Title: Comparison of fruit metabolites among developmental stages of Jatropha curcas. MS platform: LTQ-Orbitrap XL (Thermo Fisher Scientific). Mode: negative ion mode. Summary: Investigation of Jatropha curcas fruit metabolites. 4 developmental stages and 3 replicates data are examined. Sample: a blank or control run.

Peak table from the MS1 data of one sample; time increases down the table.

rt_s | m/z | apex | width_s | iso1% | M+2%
3304 | 421.117 | 3.1e4 | 47 | - | -
3306 | 953.853 | 5.8e4 | 115 | - | -
3306 | 995.525 | 4.7e4 | 15 | - | -
3306 | 699.536 | 4.2e4 | 16 | - | -
3306 | 577.265 | 4.2e4 | 13 | - | -
3306 | 706.545 | 4.2e4 | 36 | - | -
3306 | 740.530 | 3.5e4 | 11 | - | -
3306 | 577.357 | 3.5e4 | 13 | - | -
3308 | 441.930 | 5.1e4 | 13 | - | -
3308 | 577.286 | 5.1e4 | 16 | - | -
3308 | 1432.186 | 4.9e4 | 64 | - | -
3308 | 1216.693 | 4.6e4 | 129 | - | -
3308 | 699.217 | 4.4e4 | 22 | - | -
3308 | 577.383 | 4.0e4 | 11 | - | -
3308 | 1323.650 | 4.0e4 | 15 | - | -
3308 | 1013.576 | 3.8e4 | 9 | - | -
3308 | 1108.659 | 3.1e4 | 15 | - | -
3309 | 690.587 | 6.2e4 | 38 | - | -
3309 | 577.104 | 6.0e4 | 31 | - | -
3309 | 577.366 | 5.0e4 | 56 | - | -
3309 | 959.570 | 4.9e4 | 56 | - | -
3309 | 305.115 | 4.5e4 | 84 | - | -
3309 | 1395.146 | 3.7e4 | 24 | - | -
3309 | 899.603 | 3.4e4 | 18 | - | -
3311 | 697.293 | 4.8e4 | 38 | - | -
3311 | 1425.144 | 4.5e4 | 38 | - | -
3311 | 449.311 | 4.5e4 | 69 | - | -
3311 | 854.583 | 4.3e4 | 11 | - | -
3311 | 223.959 | 3.6e4 | 20 | - | -
3311 | 188.735 | 3.2e4 | 93 | - | -
3311 | 1323.125 | 2.6e4 | 18 | - | -
3313 | 188.725 | 4.3e4 | 144 | - | -
3313 | 615.223 | 4.2e4 | 87 | - | -
3313 | 413.264 | 4.2e4 | 105 | - | -
3313 | 1174.826 | 4.1e4 | 47 | - | -
3313 | 756.526 | 3.8e4 | 45 | - | -
3313 | 1381.938 | 2.9e4 | 13 | - | -
3315 | 780.592 | 5.5e4 | 95 | - | -
3315 | 991.827 | 5.2e4 | 98 | - | -
3315 | 701.536 | 3.8e4 | 20 | - | -
3315 | 188.680 | 3.0e4 | 69 | - | -
3317 | 1403.131 | 6.2e4 | 38 | - | -
3317 | 577.347 | 5.5e4 | 20 | - | -
3317 | 577.248 | 4.8e4 | 20 | - | -
3317 | 1217.696 | 3.9e4 | 42 | - | -
3317 | 1497.161 | 3.8e4 | 27 | - | -
3317 | 716.575 | 3.5e4 | 11 | - | -
3317 | 885.605 | 3.4e4 | 15 | - | -
3317 | 700.537 | 2.8e4 | 13 | - | -
3318 | 1120.760 | 6.2e4 | 94 | - | -
3318 | 904.564 | 5.2e4 | 96 | - | -
3318 | 892.313 | 5.0e4 | 31 | - | -
3318 | 681.539 | 4.9e4 | 56 | - | -
3318 | 996.526 | 4.3e4 | 16 | - | -
3320 | 775.541 | 3.3e4 | 20 | - | -
3320 | 1070.548 | 3.2e4 | 13 | - | -
3320 | 199.201 | 2.3e4 | 18 | - | -
3322 | 577.423 | 4.5e4 | 18 | - | -
3322 | 577.411 | 4.4e4 | 54 | - | -
3322 | 1273.704 | 4.0e4 | 38 | - | -
3322 | 797.570 | 3.9e4 | 54 | - | -
3324 | 1329.116 | 4.5e4 | 38 | - | -
3324 | 1147.690 | 4.1e4 | 24 | - | -
3324 | 755.557 | 4.1e4 | 18 | - | -
3324 | 577.323 | 3.8e4 | 22 | - | -
3326 | 416.088 | 3.7e4 | 58 | - | -
3326 | 1402.129 | 3.7e4 | 38 | - | -
3326 | 697.293 | 3.6e4 | 18 | - | -
3326 | 199.131 | 1.9e4 | 18 | - | -
3328 | 577.302 | 5.1e4 | 34 | - | -
3328 | 577.181 | 4.2e4 | 16 | - | -
3328 | 700.555 | 2.7e4 | 13 | - | -
3329 | 1272.702 | 4.6e4 | 76 | - | -
3329 | 323.125 | 3.2e4 | 24 | - | -
3329 | 448.026 | 2.9e4 | 13 | - | -
3329 | 198.049 | 2.7e4 | 38 | - | -
3333 | 1141.720 | 5.3e4 | 49 | - | -
3335 | 1009.692 | 5.2e4 | 151 | - | -
3335 | 577.399 | 4.9e4 | 24 | - | -
3335 | 740.529 | 3.3e4 | 20 | - | -
3335 | 792.191 | 3.3e4 | 15 | - | -
3335 | 188.737 | 3.1e4 | 24 | - | -
3337 | 715.220 | 5.3e4 | 47 | - | -
3337 | 1071.540 | 3.8e4 | 24 | - | -
3337 | 265.147 | 3.0e4 | 24 | - | -
3338 | 1330.154 | 4.8e4 | 94 | - | -
3338 | 1361.772 | 3.6e4 | 13 | - | -
3338 | 992.832 | 3.3e4 | 13 | - | -
3340 | 321.173 | 5.3e4 | 64 | - | -
3340 | 577.539 | 4.0e4 | 9 | - | -
3340 | 718.588 | 3.8e4 | 60 | - | -
3340 | 188.681 | 3.2e4 | 82 | - | -
3340 | 495.345 | 3.1e4 | 15 | - | -
3342 | 439.933 | 4.5e4 | 29 | - | -
3342 | 1111.858 | 4.4e4 | 47 | - | -
3342 | 802.532 | 4.0e4 | 47 | - | -
3342 | 1395.148 | 4.0e4 | 9 | - | -
3342 | 701.538 | 3.6e4 | 40 | - | -
3344 | 905.558 | 5.2e4 | 18 | - | -
3344 | 489.245 | 4.9e4 | 74 | - | -
3344 | 781.554 | 4.7e4 | 15 | - | -
3344 | 928.286 | 4.0e4 | 9 | - | -
3344 | 572.064 | 3.6e4 | 13 | - | -
3344 | 1198.736 | 3.2e4 | 11 | - | -
3346 | 577.133 | 3.5e4 | 14 | - | -
3346 | 1017.358 | 3.3e4 | 18 | - | -
3348 | 817.656 | 5.1e4 | 7 | - | -
3348 | 757.519 | 2.6e4 | 15 | - | -
3349 | 1434.189 | 4.4e4 | 36 | - | -
3351 | 1403.134 | 5.7e4 | 47 | - | -
3351 | 642.556 | 3.9e4 | 31 | - | -
3351 | 1497.159 | 3.8e4 | 33 | - | -
3351 | 951.644 | 2.4e4 | 18 | - | -
3353 | 577.265 | 4.5e4 | 27 | - | -
3353 | 775.543 | 4.0e4 | 24 | - | -
3355 | 577.324 | 4.8e4 | 22 | - | -
3357 | 706.573 | 6.1e4 | 24 | - | -
3357 | 1361.170 | 5.0e4 | 62 | - | -
3357 | 198.054 | 3.3e4 | 51 | - | -
3357 | 992.829 | 3.0e4 | 25 | - | -
3360 | 854.582 | 3.9e4 | 38 | - | -
3360 | 573.321 | 3.1e4 | 18 | - | -
3360 | 834.360 | 2.6e4 | 15 | - | -
3362 | 1082.709 | 3.2e4 | 24 | - | -
3362 | 682.544 | 2.6e4 | 11 | - | -
3364 | 699.216 | 5.1e4 | 53 | - | -
3364 | 750.535 | 4.1e4 | 78 | - | -
3364 | 223.959 | 3.8e4 | 54 | - | -
3364 | 1053.282 | 3.1e4 | 16 | - | -
3364 | 188.671 | 2.1e4 | 33 | - | -
3366 | 1322.128 | 5.4e4 | 85 | - | -
3366 | 188.718 | 5.3e4 | 357 | - | -
3366 | 577.337 | 5.2e4 | 15 | - | -
3366 | 706.544 | 5.2e4 | 44 | - | -
3366 | 1254.747 | 4.4e4 | 27 | - | -
3366 | 513.300 | 3.7e4 | 49 | - | -
3366 | 592.048 | 3.6e4 | 24 | - | -
3366 | 686.482 | 2.5e4 | 13 | - | -
3368 | 577.208 | 4.9e4 | 31 | - | -
3368 | 323.126 | 3.8e4 | 31 | - | -
3368 | 477.324 | 3.5e4 | 49 | - | -
3368 | 868.293 | 3.1e4 | 24 | - | -
3368 | 183.175 | 2.9e4 | 22 | - | -
3369 | 954.855 | 4.4e4 | 33 | - | -
3369 | 1395.148 | 4.4e4 | 33 | - | -
3369 | 1496.155 | 3.8e4 | 24 | - | -
3369 | 1436.949 | 2.9e4 | 13 | - | -
3371 | 590.052 | 4.9e4 | 34 | - | -
3371 | 697.479 | 3.7e4 | 14 | - | -
3371 | 885.605 | 3.5e4 | 14 | - | -
3375 | 1286.153 | 5.2e4 | 82 | - | -
3375 | 799.565 | 4.4e4 | 36 | - | -
3375 | 1019.712 | 3.9e4 | 38 | - | -
3377 | 625.271 | 5.4e4 | 98 | - | -
3377 | 615.223 | 5.4e4 | 69 | - | -
3377 | 690.588 | 5.2e4 | 54 | - | -
3377 | 755.557 | 5.1e4 | 22 | - | -
3377 | 1070.663 | 4.1e4 | 13 | - | -
3377 | 1362.930 | 4.0e4 | 51 | - | -
3377 | 887.546 | 3.6e4 | 44 | - | -
3377 | 939.517 | 3.4e4 | 11 | - | -
3377 | 997.523 | 3.2e4 | 13 | - | -
3378 | 994.639 | 3.7e4 | 9 | - | -
3380 | 577.254 | 4.2e4 | 18 | - | -
3380 | 1141.721 | 3.6e4 | 22 | - | -
3380 | 813.557 | 2.4e4 | 11 | - | -
3382 | 577.283 | 5.3e4 | 16 | - | -
3382 | 1394.145 | 3.0e4 | 16 | - | -
3384 | 1198.739 | 4.2e4 | 31 | - | -
3384 | 421.117 | 3.9e4 | 15 | - | -
3384 | 577.447 | 3.6e4 | 11 | - | -
3384 | 909.632 | 3.3e4 | 20 | - | -
3384 | 577.206 | 2.4e4 | 15 | - | -
3386 | 1196.435 | 4.9e4 | 42 | - | -
3386 | 642.558 | 4.7e4 | 33 | - | -
3386 | 756.527 | 3.6e4 | 40 | - | -
3388 | 1069.543 | 5.3e4 | 44 | - | -
3388 | 829.318 | 4.9e4 | 120 | - | -
3388 | 802.532 | 4.7e4 | 42 | - | -
3388 | 991.827 | 4.1e4 | 65 | - | -
3388 | 1147.691 | 3.6e4 | 13 | - | -
3389 | 441.931 | 5.2e4 | 34 | - | -
3389 | 807.628 | 4.9e4 | 76 | - | -
3389 | 912.570 | 3.7e4 | 22 | - | -
3389 | 941.554 | 3.2e4 | 25 | - | -
3389 | 188.740 | 2.5e4 | 11 | - | -
3391 | 1425.140 | 5.1e4 | 53 | - | -
3391 | 1404.136 | 4.1e4 | 13 | - | -
3391 | 868.296 | 3.9e4 | 11 | - | -
3391 | 885.606 | 3.6e4 | 16 | - | -
3391 | 439.934 | 3.4e4 | 16 | - | -
3391 | 1218.695 | 3.3e4 | 11 | - | -
3391 | 1497.159 | 3.3e4 | 25 | - | -
3391 | 1380.941 | 3.1e4 | 33 | - | -
3391 | 831.540 | 2.9e4 | 20 | - | -
3393 | 577.245 | 5.2e4 | 27 | - | -
3393 | 886.554 | 4.8e4 | 109 | - | -
3393 | 416.088 | 3.9e4 | 15 | - | -
3393 | 992.830 | 3.5e4 | 15 | - | -
3393 | 649.363 | 3.5e4 | 25 | - | -
